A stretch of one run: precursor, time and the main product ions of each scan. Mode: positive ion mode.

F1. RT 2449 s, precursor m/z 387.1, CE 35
|| idx || m/z || Intensity ||
|| 1 || 206.9 || 1000 ||
|| 2 || 369.1 || 314 ||
|| 3 || 224.9 || 84 ||
|| 4 || 368.3 || 77 ||

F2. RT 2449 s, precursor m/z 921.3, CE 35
|| idx || m/z || Intensity ||
|| 1 || 287.1 || 1000 ||
|| 2 || 288.1 || 544 ||
|| 3 || 289.1 || 176 ||

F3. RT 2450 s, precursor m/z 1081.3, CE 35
|| idx || m/z || Intensity ||
|| 1 || 449.2 || 1000 ||
|| 2 || 299.1 || 77 ||
|| 3 || 931.1 || 60 ||

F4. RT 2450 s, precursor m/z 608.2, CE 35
|| idx || m/z || Intensity ||
|| 1 || 589.9 || 1000 ||
|| 2 || 570.8 || 396 ||
|| 3 || 594.8 || 396 ||
|| 4 || 479.0 || 350 ||
|| 5 || 558.7 || 325 ||
|| 6 || 572.6 || 261 ||
|| 7 || 476.3 || 250 ||
|| 8 || 390.0 || 228 ||
|| 9 || 555.2 || 214 ||
|| 10 || 599.8 || 212 ||
|| 11 || 410.2 || 208 ||
|| 12 || 179.1 || 195 ||
|| 13 || 560.1 || 195 ||
|| 14 || 487.3 || 185 ||
|| 15 || 542.4 || 179 ||
|| 16 || 469.6 || 177 ||
|| 17 || 577.2 || 163 ||
|| 18 || 545.9 || 152 ||
|| 19 || 409.4 || 147 ||
|| 20 || 324.2 || 136 ||
|| 21 || 453.5 || 130 ||
|| 22 || 323.3 || 114 ||
|| 23 || 523.6 || 105 ||
|| 24 || 544.8 || 103 ||
|| 25 || 515.3 || 101 ||
|| 26 || 359.3 || 98 ||
|| 27 || 445.7 || 93 ||
|| 28 || 444.4 || 92 ||

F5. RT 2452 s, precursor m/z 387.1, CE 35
|| idx || m/z || Intensity ||
|| 1 || 207.0 || 1000 ||
|| 2 || 369.2 || 391 ||
|| 3 || 368.4 || 124 ||
|| 4 || 225.1 || 118 ||
|| 5 || 341.3 || 44 ||
|| 6 || 377.6 || 42 ||

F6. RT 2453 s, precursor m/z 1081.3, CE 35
|| idx || m/z || Intensity ||
|| 1 || 449.1 || 1000 ||
|| 2 || 931.2 || 53 ||
|| 3 || 299.1 || 53 ||

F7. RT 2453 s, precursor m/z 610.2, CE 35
|| idx || m/z || Intensity ||
|| 1 || 575.0 || 1000 ||
|| 2 || 545.1 || 454 ||
|| 3 || 574.4 || 232 ||
|| 4 || 527.1 || 44 ||
|| 5 || 591.8 || 43 ||

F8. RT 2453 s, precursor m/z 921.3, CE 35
|| idx || m/z || Intensity ||
|| 1 || 287.0 || 1000 ||
|| 2 || 288.0 || 514 ||
|| 3 || 289.1 || 137 ||

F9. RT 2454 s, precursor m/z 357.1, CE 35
|| idx || m/z || Intensity ||
|| 1 || 339.9 || 1000 ||
|| 2 || 177.9 || 749 ||
|| 3 || 176.9 || 454 ||
|| 4 || 328.1 || 104 ||
|| 5 || 204.0 || 71 ||
|| 6 || 196.0 || 56 ||
|| 7 || 310.2 || 55 ||
|| 8 || 321.8 || 50 ||
|| 9 || 195.1 || 46 ||
|| 10 || 295.2 || 41 ||

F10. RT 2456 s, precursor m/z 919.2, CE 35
|| idx || m/z || Intensity ||
|| 1 || 287.0 || 1000 ||

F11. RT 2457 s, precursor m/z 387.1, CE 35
|| idx || m/z || Intensity ||
|| 1 || 207.0 || 1000 ||
|| 2 || 369.0 || 441 ||
|| 3 || 225.1 || 128 ||
|| 4 || 297.1 || 84 ||
|| 5 || 351.1 || 69 ||
|| 6 || 285.2 || 55 ||
|| 7 || 175.0 || 54 ||
|| 8 || 343.2 || 45 ||
|| 9 || 378.5 || 43 ||
|| 10 || 205.2 || 43 ||
|| 11 || 328.2 || 40 ||

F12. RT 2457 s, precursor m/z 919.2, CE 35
|| idx || m/z || Intensity ||
|| 1 || 287.1 || 1000 ||
|| 2 || 288.0 || 505 ||
|| 3 || 289.1 || 149 ||

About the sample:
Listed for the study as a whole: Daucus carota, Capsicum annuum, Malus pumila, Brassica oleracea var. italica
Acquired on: LTQ-FT (Thermo Fisher Scientific)
Sample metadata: isolate: KDRI2022_SE62_KP004; tissue: root; organism: Daucus carota
Project: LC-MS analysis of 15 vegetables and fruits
